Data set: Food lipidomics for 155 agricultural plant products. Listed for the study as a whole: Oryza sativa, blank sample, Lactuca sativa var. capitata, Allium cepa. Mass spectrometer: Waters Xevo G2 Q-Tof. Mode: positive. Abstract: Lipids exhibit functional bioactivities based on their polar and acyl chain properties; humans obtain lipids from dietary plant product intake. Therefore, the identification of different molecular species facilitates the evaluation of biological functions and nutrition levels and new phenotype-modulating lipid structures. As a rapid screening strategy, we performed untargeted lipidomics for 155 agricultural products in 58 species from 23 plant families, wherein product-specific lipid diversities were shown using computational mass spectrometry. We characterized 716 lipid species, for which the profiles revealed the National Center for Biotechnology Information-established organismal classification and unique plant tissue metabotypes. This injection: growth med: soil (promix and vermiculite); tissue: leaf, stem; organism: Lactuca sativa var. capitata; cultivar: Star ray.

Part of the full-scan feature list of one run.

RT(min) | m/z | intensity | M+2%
1.63 | 261.214 | 6.9e2 | -
1.63 | 617.417 | 4.7e2 | -
1.64 | 403.234 | 5.8e2 | -
1.64 | 615.421 | 3.0e2 | -
1.65 | 616.413 | 3.7e2 | -
1.65 | 188.952 | 3.5e2 | -
1.66 | 618.433 | 8.8e2 | -
1.66 | 197.002 | 4.1e2 | -
1.66 | 188.960 | 9.2e2 | -
1.66 | 602.431 | 5.9e2 | -
1.66 | 170.126 | 3.9e2 | -
1.66 | 199.170 | 3.1e2 | -
1.66 | 409.283 | 1.1e3 | -
1.66 | 342.300 | 5.5e2 | -
1.66 | 522.341 | 3.1e2 | -
1.67 | 342.305 | 4.7e2 | -
1.67 | 305.304 | 4.6e2 | -
1.67 | 309.218 | 3.3e2 | -
1.67 | 170.132 | 5.5e2 | -
1.68 | 190.957 | 7.2e2 | -
1.68 | 951.808 | 4.7e2 | -
1.68 | 304.302 | 1.3e3 | -
1.68 | 620.432 | 4.0e2 | -
1.69 | 734.469 | 6.3e2 | -
1.69 | 951.790 | 5.2e2 | -
1.69 | 600.410 | 6.6e2 | -
1.69 | 478.305 | 5.8e2 | -
1.69 | 565.397 | 3.7e2 | -
1.69 | 190.965 | 5.5e2 | -
1.70 | 304.291 | 9.4e2 | -
1.70 | 952.310 | 7.1e2 | -
1.70 | 1269.081 | 4.0e2 | -
1.70 | 221.157 | 3.7e2 | -
1.70 | 228.234 | 4.6e2 | -
1.71 | 952.056 | 1.1e3 | -
1.71 | 302.303 | 5.3e2 | -
1.71 | 228.241 | 3.3e2 | -
1.71 | 988.801 | 4.0e2 | -
1.72 | 272.261 | 4.5e2 | -
1.72 | 478.295 | 1.1e3 | -
1.72 | 617.414 | 5.5e2 | -
1.72 | 584.417 | 4.7e2 | -
1.72 | 989.323 | 4.6e2 | -
1.72 | 984.555 | 3.9e2 | -
1.72 | 989.039 | 3.6e2 | -
1.72 | 171.144 | 3.4e2 | -
1.72 | 619.433 | 1.3e3 | -
1.72 | 538.356 | 4.0e2 | -
1.72 | 989.081 | 3.3e2 | -
1.72 | 989.553 | 3.2e2 | -
1.73 | 326.377 | 5.5e2 | -
1.73 | 679.456 | 3.7e2 | -
1.73 | 197.001 | 3.3e2 | -
1.73 | 615.407 | 9.4e2 | -
1.73 | 602.430 | 7.9e2 | -
1.73 | 633.415 | 7.8e2 | -
1.73 | 144.984 | 5.4e2 | -
1.74 | 597.397 | 4.4e2 | -
1.74 | 391.286 | 3.2e2 | -
1.74 | 329.213 | 3.1e2 | -
1.74 | 989.305 | 1.5e3 | -
1.74 | 602.412 | 6.0e2 | -
1.74 | 170.130 | 5.2e2 | -
1.74 | 221.156 | 3.0e2 | -
1.75 | 989.574 | 4.3e2 | -
1.75 | 989.809 | 3.0e2 | -
1.75 | 170.128 | 5.4e2 | -
1.75 | 295.179 | 3.3e2 | -
1.76 | 290.233 | 1.1e3 | -
1.76 | 848.500 | 6.9e2 | -
1.76 | 149.024 | 6.5e2 | -
1.76 | 988.819 | 5.6e2 | -
1.76 | 201.187 | 4.6e2 | -
1.76 | 584.427 | 3.6e2 | -
1.77 | 274.159 | 1.5e3 | -
1.77 | 616.403 | 5.9e2 | -
1.77 | 672.428 | 4.6e2 | -
1.78 | 532.350 | 1.1e3 | -
1.78 | 620.418 | 7.9e2 | -
1.78 | 196.997 | 3.8e2 | -
1.78 | 585.437 | 3.7e2 | -
1.79 | 534.367 | 8.3e2 | -
1.80 | 355.288 | 7.8e2 | -
1.80 | 533.360 | 5.3e2 | -
1.80 | 603.407 | 3.9e2 | -
1.82 | 1001.557 | 4.3e2 | -
1.83 | 520.347 | 8.0e2 | -
1.83 | 602.420 | 5.9e2 | -
1.83 | 199.173 | 3.0e2 | -
1.84 | 998.816 | 1.1e3 | -
1.84 | 752.396 | 6.4e2 | -
1.84 | 289.243 | 4.3e2 | -
1.84 | 1329.446 | 3.6e2 | -
1.84 | 991.559 | 3.4e2 | -
1.84 | 603.432 | 3.2e2 | -
1.86 | 999.060 | 1.5e3 | -
1.86 | 583.410 | 5.8e2 | -
1.86 | 534.352 | 3.5e2 | -
1.87 | 584.426 | 3.0e2 | -
1.87 | 129.104 | 3.2e2 | -
1.88 | 149.935 | 4.0e2 | -
1.88 | 597.386 | 4.7e2 | -
1.88 | 614.228 | 3.5e2 | -
1.89 | 616.411 | 6.9e2 | -
1.89 | 539.324 | 4.1e2 | -
1.89 | 740.463 | 3.1e2 | -
1.89 | 615.405 | 8.7e2 | -
1.89 | 600.419 | 5.5e2 | -
1.89 | 620.425 | 5.0e2 | -
1.89 | 714.503 | 3.4e2 | -
1.89 | 363.316 | 3.2e2 | -
1.90 | 601.431 | 1.5e3 | -
1.90 | 355.281 | 8.5e2 | -
1.90 | 144.984 | 4.6e2 | -
1.90 | 856.530 | 3.9e2 | -
1.90 | 279.165 | 3.1e2 | -
1.90 | 619.431 | 9.5e2 | -
1.90 | 207.159 | 3.0e2 | -
1.91 | 602.430 | 9.2e2 | -
1.91 | 344.320 | 6.6e2 | -
1.91 | 188.960 | 6.5e2 | -
1.91 | 349.252 | 3.2e2 | -
1.92 | 147.933 | 9.3e2 | -
1.92 | 181.124 | 5.7e2 | -
1.92 | 498.330 | 4.8e2 | -
1.92 | 144.981 | 3.4e2 | -
1.92 | 190.959 | 8.1e2 | -
1.92 | 149.931 | 6.7e2 | -
1.92 | 522.363 | 4.7e2 | -
1.93 | 454.295 | 1.2e3 | -
1.93 | 615.397 | 4.3e2 | -
1.93 | 633.422 | 3.7e2 | -
1.93 | 385.329 | 4.8e2 | -
1.93 | 319.287 | 4.8e2 | -
1.93 | 565.407 | 3.7e2 | -
1.94 | 603.437 | 3.7e2 | -
1.94 | 714.489 | 3.7e2 | -
1.94 | 144.985 | 3.5e2 | -
1.94 | 289.273 | 3.1e2 | -
1.95 | 497.346 | 7.6e2 | -
1.95 | 428.336 | 4.4e2 | -
1.95 | 678.455 | 3.6e2 | -
1.95 | 634.412 | 3.0e2 | -
1.96 | 335.255 | 9.0e2 | -
1.97 | 600.425 | 8.7e2 | -
1.98 | 227.131 | 9.2e2 | -
1.98 | 336.254 | 6.3e2 | -
1.98 | 391.231 | 5.0e2 | -
1.99 | 392.270 | 9.0e2 | -
1.99 | 262.229 | 6.6e2 | -
1.99 | 355.281 | 4.1e2 | -
1.99 | 1276.379 | 3.0e2 | -
1.99 | 995.057 | 1.1e3 | -
1.99 | 676.454 | 5.8e2 | -
1.99 | 170.130 | 5.4e2 | -
1.99 | 275.164 | 3.9e2 | -
1.99 | 243.209 | 1.1e3 | -
1.99 | 690.502 | 4.3e2 | -
1.99 | 633.394 | 3.7e2 | -
2.00 | 190.963 | 4.4e2 | -
2.00 | 242.251 | 3.1e2 | -
2.00 | 633.421 | 3.3e2 | -
2.01 | 674.443 | 6.1e2 | -
2.01 | 703.473 | 6.5e2 | -
2.01 | 599.407 | 3.4e2 | -
2.01 | 391.290 | 3.3e2 | -
2.02 | 583.412 | 1.3e3 | -
2.02 | 522.345 | 8.5e2 | -
2.02 | 615.406 | 6.8e2 | -
2.02 | 171.152 | 4.2e2 | -
2.02 | 621.439 | 1.3e3 | -
2.02 | 702.458 | 1.1e3 | -
2.02 | 522.356 | 1.0e3 | -
2.02 | 691.418 | 4.0e2 | -
2.02 | 787.502 | 3.7e2 | -
2.03 | 602.435 | 1.4e3 | -
2.03 | 585.426 | 4.0e2 | -
2.04 | 660.420 | 6.3e2 | -
2.04 | 584.418 | 5.3e2 | -
2.05 | 603.425 | 5.3e2 | -
2.05 | 617.418 | 7.6e2 | -
2.05 | 888.534 | 7.4e2 | -
2.05 | 522.364 | 5.4e2 | -
2.05 | 647.481 | 3.4e2 | -
2.05 | 698.464 | 3.3e2 | -
2.05 | 197.006 | 3.1e2 | -
2.06 | 661.414 | 4.5e2 | -
2.07 | 171.147 | 7.8e2 | -
2.07 | 259.195 | 7.0e2 | -
2.07 | 888.554 | 7.0e2 | -
2.07 | 286.220 | 3.2e2 | -
2.07 | 812.512 | 1.5e3 | -
2.07 | 1128.272 | 4.8e2 | -
2.07 | 241.196 | 4.6e2 | -
2.07 | 616.403 | 4.1e2 | -
2.08 | 687.434 | 9.1e2 | -
2.08 | 324.286 | 7.6e2 | -
2.08 | 691.397 | 7.4e2 | -
2.08 | 615.396 | 6.2e2 | -
2.08 | 325.291 | 3.6e2 | -
2.08 | 319.299 | 1.3e3 | -
2.08 | 170.130 | 5.8e2 | -
2.08 | 190.954 | 4.0e2 | -
2.08 | 320.308 | 3.0e2 | -
2.09 | 181.124 | 4.1e2 | -
2.09 | 712.478 | 3.0e2 | -
2.09 | 798.494 | 1.1e3 | -
2.09 | 674.445 | 9.7e2 | -
2.09 | 838.543 | 4.8e2 | -
2.09 | 429.413 | 3.5e2 | -
2.09 | 771.470 | 8.3e2 | -
2.09 | 149.932 | 7.0e2 | -
2.09 | 144.985 | 5.0e2 | -
2.10 | 798.481 | 1.1e3 | -
2.10 | 700.459 | 1.0e3 | -
2.10 | 353.325 | 8.2e2 | -
2.10 | 646.462 | 7.1e2 | -
2.10 | 771.486 | 9.6e2 | -
2.10 | 675.468 | 4.3e2 | -
2.10 | 676.432 | 3.4e2 | -
2.10 | 428.383 | 3.2e2 | -
2.11 | 188.955 | 6.0e2 | -
2.11 | 658.403 | 4.9e2 | -
2.11 | 585.433 | 4.4e2 | -
2.11 | 214.182 | 3.9e2 | -
2.11 | 609.455 | 3.2e2 | -
2.11 | 190.959 | 6.4e2 | -
2.11 | 841.546 | 5.4e2 | -
2.12 | 700.452 | 1.5e3 | -
2.12 | 616.410 | 6.8e2 | -
2.12 | 845.504 | 4.2e2 | -
2.12 | 358.371 | 3.1e2 | -
2.12 | 813.511 | 3.0e2 | -
2.13 | 620.438 | 1.3e3 | -
2.13 | 149.022 | 4.5e2 | -
2.13 | 702.473 | 3.3e2 | -
2.13 | 179.072 | 3.3e2 | -
2.14 | 857.530 | 4.3e2 | -
2.14 | 603.436 | 3.8e2 | -
2.14 | 840.546 | 1.2e3 | -
2.14 | 701.453 | 1.1e3 | -
2.14 | 285.221 | 5.6e2 | -
2.14 | 771.517 | 5.4e2 | -
2.14 | 300.290 | 4.6e2 | -
2.15 | 846.501 | 6.3e2 | -
2.15 | 393.275 | 5.1e2 | -
2.15 | 843.489 | 4.1e2 | -
2.15 | 585.418 | 3.7e2 | -
2.15 | 842.543 | 3.3e2 | -
2.17 | 838.523 | 1.1e3 | -
2.17 | 856.533 | 9.9e2 | -
2.17 | 495.304 | 7.5e2 | -
2.17 | 630.262 | 5.0e2 | -
2.17 | 588.379 | 4.3e2 | -
2.17 | 872.549 | 4.1e2 | -
2.17 | 629.467 | 3.9e2 | -
2.17 | 629.257 | 3.1e2 | -
2.18 | 184.074 | 6.2e2 | -
2.18 | 588.351 | 5.8e2 | -
2.18 | 674.445 | 4.2e2 | -
2.18 | 589.358 | 3.7e2 | -
2.20 | 713.476 | 4.3e2 | -
2.20 | 845.535 | 3.6e2 | -
2.22 | 584.419 | 4.3e2 | -
2.23 | 602.443 | 7.2e2 | -
2.23 | 702.458 | 4.7e2 | -
2.23 | 660.461 | 4.0e2 | -
2.24 | 634.410 | 3.2e2 | -
2.25 | 170.131 | 7.8e2 | -
2.25 | 845.509 | 3.4e2 | -
2.27 | 246.228 | 8.1e2 | -
2.27 | 265.249 | 7.1e2 | -
2.27 | 743.450 | 6.0e2 | -
2.27 | 190.958 | 4.5e2 | -
2.28 | 185.119 | 8.7e2 | -
2.28 | 661.482 | 3.8e2 | -
2.30 | 300.293 | 4.0e2 | -
2.30 | 991.566 | 3.3e2 | -
2.31 | 352.326 | 5.7e2 | -
2.31 | 170.127 | 5.2e2 | -
2.31 | 373.302 | 4.0e2 | -
2.31 | 812.517 | 3.6e2 | -
2.32 | 353.314 | 3.4e2 | -
2.33 | 747.415 | 5.4e2 | -
2.33 | 568.397 | 5.3e2 | -
2.33 | 773.497 | 1.3e3 | -
2.33 | 300.286 | 6.1e2 | -
2.33 | 714.520 | 4.2e2 | -
2.34 | 629.455 | 8.0e2 | -
2.34 | 632.444 | 3.9e2 | -
2.35 | 721.458 | 6.9e2 | -
2.35 | 755.439 | 5.0e2 | -
2.35 | 755.473 | 4.9e2 | -
2.35 | 691.437 | 4.2e2 | -
2.35 | 662.425 | 3.7e2 | -
2.36 | 631.411 | 3.9e2 | -
2.36 | 1002.607 | 3.7e2 | -
2.37 | 617.418 | 6.5e2 | -
2.37 | 580.402 | 6.1e2 | -
2.37 | 986.603 | 4.5e2 | -
2.37 | 643.459 | 3.9e2 | -
2.37 | 171.150 | 3.4e2 | -
2.37 | 559.393 | 3.1e2 | -
2.38 | 661.429 | 1.1e3 | -
2.38 | 623.418 | 4.9e2 | -
2.38 | 170.125 | 4.5e2 | -
2.38 | 581.389 | 3.8e2 | -
2.41 | 190.958 | 5.7e2 | -
2.43 | 188.956 | 4.8e2 | -
2.43 | 207.162 | 4.3e2 | -
2.44 | 336.328 | 6.8e2 | -
2.45 | 354.339 | 7.4e2 | -
2.45 | 719.444 | 4.9e2 | -
2.45 | 301.206 | 4.0e2 | -
2.45 | 285.222 | 3.2e2 | -
2.47 | 1275.703 | 3.2e2 | -
2.47 | 602.323 | 3.0e2 | -
2.48 | 619.406 | 4.4e2 | -
2.51 | 607.401 | 6.5e2 | -
2.51 | 714.506 | 4.2e2 | -
2.53 | 814.527 | 7.5e2 | -
2.53 | 509.362 | 4.2e2 | -
2.53 | 769.474 | 3.8e2 | -
2.53 | 283.211 | 3.1e2 | -
2.53 | 629.454 | 3.0e2 | -
2.55 | 167.107 | 1.4e3 | -
2.55 | 826.574 | 5.4e2 | -
2.55 | 586.436 | 5.3e2 | -
2.55 | 170.129 | 5.1e2 | -
2.55 | 816.524 | 4.1e2 | -
2.55 | 365.247 | 4.1e2 | -
2.57 | 547.396 | 1.0e3 | -
2.57 | 233.153 | 4.1e2 | -
2.57 | 349.256 | 3.4e2 | -
2.59 | 619.429 | 9.0e2 | -
2.59 | 822.547 | 4.8e2 | -
2.59 | 568.429 | 3.0e2 | -
2.61 | 820.538 | 7.7e2 | -
2.61 | 841.534 | 6.7e2 | -
2.61 | 149.937 | 5.4e2 | -
2.61 | 790.515 | 4.3e2 | -
2.61 | 643.475 | 3.8e2 | -
2.66 | 169.136 | 3.0e2 | -
2.68 | 509.350 | 6.9e2 | -
2.68 | 445.309 | 3.9e2 | -
2.68 | 271.275 | 3.4e2 | -
2.68 | 975.591 | 3.3e2 | -
2.70 | 970.609 | 1.3e3 | -
2.70 | 645.412 | 5.1e2 | -
2.70 | 367.267 | 4.0e2 | -
2.70 | 796.538 | 3.4e2 | -
2.70 | 703.508 | 3.0e2 | -
2.71 | 444.379 | 1.5e3 | -
2.71 | 173.131 | 1.4e3 | -
2.71 | 175.149 | 1.4e3 | -
2.71 | 659.475 | 1.2e3 | -
2.71 | 271.229 | 5.6e2 | -
2.71 | 969.595 | 5.2e2 | -
2.71 | 796.491 | 3.7e2 | -
2.73 | 617.425 | 1.0e3 | -
2.73 | 968.579 | 7.0e2 | -
2.73 | 750.494 | 4.6e2 | -
2.74 | 329.319 | 3.0e2 | -
2.75 | 810.503 | 5.1e2 | -
2.75 | 810.538 | 4.7e2 | -
2.75 | 820.549 | 4.0e2 | -
2.76 | 328.321 | 6.9e2 | -
2.76 | 147.935 | 5.7e2 | -
2.76 | 602.329 | 5.7e2 | -
2.78 | 765.508 | 8.2e2 | -
2.78 | 190.957 | 7.9e2 | -
2.78 | 784.482 | 5.1e2 | -
2.78 | 569.439 | 5.0e2 | -
2.80 | 566.405 | 8.4e2 | -
2.80 | 802.499 | 4.7e2 | -
2.80 | 858.555 | 3.8e2 | -
2.83 | 171.153 | 3.5e2 | -
2.84 | 244.190 | 1.5e3 | -
2.84 | 830.552 | 1.1e3 | -
2.84 | 287.220 | 7.4e2 | -
2.84 | 823.540 | 7.2e2 | -
2.84 | 773.511 | 6.0e2 | -
2.84 | 549.409 | 5.9e2 | -
2.84 | 808.532 | 5.3e2 | -
2.84 | 209.154 | 4.6e2 | -
2.84 | 163.149 | 3.8e2 | -
2.85 | 420.794 | 9.9e2 | -
2.85 | 440.792 | 4.7e2 | -
2.85 | 171.146 | 3.9e2 | -
2.86 | 211.171 | 9.0e2 | -
2.86 | 175.146 | 7.1e2 | -
2.86 | 789.505 | 4.4e2 | -
2.87 | 804.545 | 1.4e3 | -
2.87 | 520.354 | 1.1e3 | -
2.87 | 147.932 | 8.9e2 | -
2.87 | 184.074 | 8.4e2 | -
2.87 | 492.354 | 7.6e2 | -
2.87 | 421.288 | 6.7e2 | -
2.87 | 748.495 | 6.6e2 | -
2.87 | 301.216 | 4.5e2 | -
